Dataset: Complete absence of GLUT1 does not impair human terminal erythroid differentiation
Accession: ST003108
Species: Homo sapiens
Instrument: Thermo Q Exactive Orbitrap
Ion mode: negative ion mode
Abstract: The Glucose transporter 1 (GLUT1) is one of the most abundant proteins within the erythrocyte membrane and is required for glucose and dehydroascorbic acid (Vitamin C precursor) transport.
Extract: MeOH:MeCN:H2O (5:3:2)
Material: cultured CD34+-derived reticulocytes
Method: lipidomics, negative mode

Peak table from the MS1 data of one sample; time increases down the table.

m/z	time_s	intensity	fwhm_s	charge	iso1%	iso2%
445.2958	121	1.8e4	2	-	-	-
690.1790	121	1.7e4	7	-	-	-
291.2001	122	1.6e5	4	1	14	-
509.3272	122	4.1e4	2	-	-	-
243.1240	122	1.6e4	32	-	-	-
239.1399	122	1.2e4	7	-	-	-
845.4703	123	1.7e4	3	-	-	-
166.0395	123	1.5e4	5	-	-	-
690.2146	123	6.2e4	17	-	-	-
392.1480	123	3.6e4	2	-	-	-
296.2312	123	3.3e4	6	-	-	-
408.1428	123	2.2e4	2	-	-	-
544.3050	123	2.1e4	4	-	-	-
231.9434	123	1.1e4	4	-	-	-
533.2918	124	6.2e4	2	1	47	-
429.3014	124	4.4e4	2	-	-	-
555.2731	124	4.3e4	4	1	30	-
407.2656	124	3.4e4	3	-	-	-
299.2229	124	3.1e4	11	-	-	-
675.1865	124	2.6e4	17	-	-	-
495.3690	124	2.6e4	2	-	-	-
445.2596	124	2.3e4	3	-	-	-
595.2892	124	1.8e4	2	-	-	-
219.1135	124	1.2e4	4	-	-	-
194.0931	124	1.0e4	4	-	-	-
531.2730	124	1.3e5	4	1	27	-
306.0766	124	5.4e4	3	-	-	-
352.1158	124	4.6e4	2	-	-	-
211.1698	124	4.0e4	19	-	-	-
219.9771	124	2.3e4	63	-	-	-
929.5792	124	2.1e4	2	-	-	-
548.2631	124	2.0e4	2	-	-	-
657.4016	125	5.7e4	2	1	34	-
475.2619	125	3.4e4	2	-	-	-
368.1115	125	3.3e4	3	-	-	-
691.2176	125	2.9e4	14	-	-	-
321.2435	125	2.7e4	13	-	-	-
364.2259	125	2.2e4	12	-	-	-
213.1240	125	9.5e3	3	-	-	-
585.3438	125	9.5e4	3	1	42	-
281.1735	125	9.2e4	2	-	-	-
337.1845	125	8.7e4	6	1	25	-
761.3911	125	7.7e4	3	1	53	-
611.0371	125	7.2e4	2	-	-	-
374.3277	125	3.9e4	3	-	-	-
295.1552	125	3.2e4	2	-	-	-
335.1901	125	2.5e4	2	-	-	-
467.3378	125	2.0e4	2	-	-	-
703.4065	125	1.8e4	2	-	-	-
236.1046	125	1.0e4	5	-	-	-
365.2332	126	1.4e5	2	1	26	-
273.1349	126	5.5e4	3	-	-	-
329.1611	126	4.4e4	2	-	-	-
540.3413	126	4.0e4	2	-	-	-
220.1464	126	3.5e4	2	-	-	-
611.3955	126	2.4e4	4	-	-	-
602.3331	126	2.0e4	2	-	-	-
284.2312	126	2.0e4	15	-	-	-
230.9770	126	1.6e4	37	-	-	-
174.9332	126	1.6e4	33	-	-	-
148.0505	126	1.5e4	5	-	-	-
375.1322	126	1.4e4	2	-	-	-
567.2968	126	1.2e5	3	1	34	-
555.3330	126	7.0e4	4	1	34	-
498.2627	126	4.4e4	3	-	-	-
215.1647	126	1.6e4	11	-	-	-
208.1086	126	1.3e4	5	-	-	-
526.3146	127	4.1e4	2	-	-	-
940.5748	127	3.9e4	5	-	-	-
589.3382	127	2.8e4	4	-	-	-
570.3220	127	1.8e4	2	-	-	-
290.9691	127	1.2e4	4	-	-	-
237.9501	127	1.1e4	6	-	-	-
267.1716	127	9.8e3	4	-	-	-
561.2509	127	9.4e4	2	1	29	-
378.1565	127	4.4e4	2	-	-	-
341.2694	127	3.8e4	3	-	-	-
694.3579	127	3.5e4	2	-	-	-
939.5922	127	1.7e4	2	-	-	-
367.2160	127	1.4e5	2	-	-	-
283.2280	127	8.9e4	16	-	-	-
312.0853	127	4.0e4	2	-	-	-
556.2677	127	2.6e4	2	-	-	-
631.3489	127	1.6e4	2	-	-	-
908.5864	127	1.5e4	6	-	-	-
315.0756	127	1.4e4	13	-	-	-
183.0110	128	1.2e5	3	-	-	-
425.1097	128	8.1e4	3	-	-	-
235.9782	128	6.9e4	40	-	-	-
718.3813	128	5.5e4	2	-	-	-
655.3856	128	4.8e4	3	1	66	-
651.3758	128	4.5e4	2	-	-	-
904.5559	128	4.3e4	6	-	-	-
197.8515	128	3.4e4	35	-	-	-
851.5378	128	3.2e4	2	-	-	-
183.0041	128	3.0e4	13	-	-	-
195.8546	128	2.9e4	26	-	-	-
380.1115	128	2.8e4	2	-	-	-
467.1954	128	2.7e4	2	-	-	-
632.1728	128	2.3e4	10	-	-	-
